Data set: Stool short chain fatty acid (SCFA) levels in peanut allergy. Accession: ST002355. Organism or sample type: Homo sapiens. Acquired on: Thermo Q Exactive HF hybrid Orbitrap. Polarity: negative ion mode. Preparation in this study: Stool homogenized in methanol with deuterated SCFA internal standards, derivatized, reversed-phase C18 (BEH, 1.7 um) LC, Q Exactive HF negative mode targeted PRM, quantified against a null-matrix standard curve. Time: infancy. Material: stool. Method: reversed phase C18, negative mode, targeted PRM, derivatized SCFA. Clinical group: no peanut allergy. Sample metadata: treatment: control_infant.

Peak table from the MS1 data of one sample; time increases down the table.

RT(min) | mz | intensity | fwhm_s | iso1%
4.14 | 219.8454 | 9.0e3 | 12 | -
4.14 | 164.0347 | 8.7e3 | 6 | -
4.15 | 223.9021 | 1.7e4 | 3 | -
4.15 | 373.9058 | 1.4e4 | 23 | -
4.15 | 234.9343 | 1.2e4 | 33 | -
4.15 | 163.0394 | 1.2e4 | 24 | -
4.15 | 407.8729 | 1.1e4 | 60 | -
4.15 | 180.9299 | 9.9e3 | 6 | -
4.15 | 192.9707 | 9.5e3 | 3 | -
4.15 | 218.9633 | 7.0e3 | 2 | -
4.15 | 181.8971 | 6.8e3 | 2 | -
4.15 | 411.8943 | 2.1e4 | 37 | -
4.15 | 460.8580 | 1.6e4 | 10 | -
4.16 | 369.9062 | 2.1e4 | 65 | -
4.16 | 267.8873 | 1.6e4 | 18 | -
4.16 | 276.9225 | 1.4e4 | 5 | -
4.16 | 187.8884 | 1.4e4 | 23 | -
4.16 | 189.0529 | 9.1e3 | 8 | -
4.16 | 437.8491 | 2.4e4 | 21 | -
4.16 | 197.0429 | 9.4e3 | 23 | -
4.16 | 272.9546 | 6.5e3 | 2 | -
4.17 | 277.8771 | 2.6e4 | 23 | -
4.17 | 343.8676 | 2.5e4 | 45 | -
4.17 | 277.9146 | 2.0e4 | 31 | -
4.17 | 359.8533 | 1.2e4 | 24 | -
4.17 | 345.9023 | 3.2e4 | 77 | -
4.17 | 403.8792 | 2.1e4 | 22 | -
4.17 | 305.9181 | 2.0e4 | 81 | -
4.17 | 223.9023 | 1.6e4 | 2 | -
4.17 | 177.9404 | 1.1e4 | 13 | -
4.17 | 451.8089 | 9.6e3 | 2 | -
4.17 | 228.9942 | 8.4e3 | 22 | -
4.17 | 225.9156 | 1.8e4 | 22 | -
4.17 | 339.8851 | 1.5e4 | 34 | -
4.17 | 199.9394 | 1.3e4 | 38 | -
4.17 | 240.9030 | 9.7e3 | 4 | -
4.17 | 166.9427 | 8.9e3 | 3 | -
4.17 | 223.9180 | 8.7e3 | 3 | -
4.18 | 489.8304 | 1.4e4 | 22 | -
4.18 | 187.9340 | 8.0e3 | 5 | -
4.18 | 309.8799 | 1.1e4 | 6 | -
4.18 | 288.9149 | 9.3e3 | 6 | -
4.18 | 244.9398 | 6.9e3 | 4 | -
4.19 | 369.8614 | 2.0e4 | 56 | -
4.19 | 321.9042 | 1.5e4 | 10 | -
4.19 | 167.8361 | 1.3e4 | 8 | -
4.19 | 282.8802 | 1.0e4 | 7 | -
4.19 | 383.8520 | 9.9e3 | 3 | -
4.19 | 239.0150 | 9.6e3 | 57 | -
4.19 | 316.9067 | 9.5e3 | 6 | -
4.19 | 170.0009 | 8.3e3 | 5 | -
4.19 | 153.9325 | 6.0e3 | 3 | -
4.19 | 291.8655 | 1.4e4 | 36 | -
4.19 | 235.8597 | 1.0e4 | 3 | -
4.19 | 355.8940 | 1.0e4 | 44 | -
4.20 | 339.9121 | 2.3e4 | 3 | -
4.20 | 187.0972 | 1.1e4 | 27 | -
4.20 | 386.8630 | 1.0e4 | 10 | -
4.20 | 396.8826 | 1.0e4 | 20 | -
4.20 | 466.8749 | 6.6e3 | 1 | -
4.20 | 353.8573 | 1.0e4 | 6 | -
4.20 | 231.8712 | 7.0e3 | 2 | -
4.21 | 365.8898 | 1.8e4 | 9 | -
4.21 | 181.0160 | 1.3e4 | 8 | -
4.21 | 495.8469 | 1.6e4 | 21 | -
4.21 | 232.9982 | 1.2e4 | 41 | -
4.21 | 226.9001 | 1.1e4 | 3 | -
4.21 | 309.8947 | 8.4e3 | 3 | -
4.21 | 393.8502 | 8.3e3 | 4 | -
4.21 | 237.8973 | 7.0e3 | 3 | -
4.22 | 182.9212 | 2.6e4 | 5 | -
4.22 | 303.9503 | 1.9e4 | 23 | -
4.22 | 276.9226 | 1.1e4 | 22 | -
4.22 | 402.8994 | 1.1e4 | 12 | -
4.22 | 218.9702 | 9.0e3 | 16 | -
4.22 | 345.8647 | 8.9e3 | 4 | -
4.23 | 327.9745 | 2.5e4 | 84 | -
4.23 | 279.9551 | 2.4e4 | 67 | -
4.23 | 363.8700 | 1.3e4 | 19 | -
4.23 | 288.9370 | 1.1e4 | 24 | -
4.23 | 192.9707 | 8.6e3 | 9 | -
4.23 | 319.8896 | 8.2e3 | 3 | -
4.23 | 178.9937 | 8.1e3 | 3 | -
4.23 | 279.9022 | 7.4e3 | 3 | -
4.23 | 182.9881 | 7.3e3 | 2 | -
4.24 | 222.9062 | 7.7e3 | 4 | -
4.24 | 198.0790 | 7.5e3 | 2 | -
4.24 | 201.8948 | 6.8e3 | 5 | -
4.24 | 182.9212 | 2.5e4 | 2 | -
4.24 | 174.9975 | 2.1e4 | 4 | -
4.24 | 413.8900 | 1.5e4 | 35 | -
4.24 | 284.0893 | 1.5e4 | 4 | -
4.24 | 320.1369 | 1.4e4 | 5 | -
4.24 | 325.8628 | 1.4e4 | 21 | -
4.24 | 226.9005 | 1.0e4 | 17 | -
4.24 | 332.8974 | 9.0e3 | 9 | -
4.24 | 332.9327 | 8.1e3 | 17 | -
4.24 | 169.9069 | 6.2e3 | 4 | -
4.25 | 327.8976 | 1.3e4 | 17 | -
4.25 | 166.9427 | 1.1e4 | 15 | -
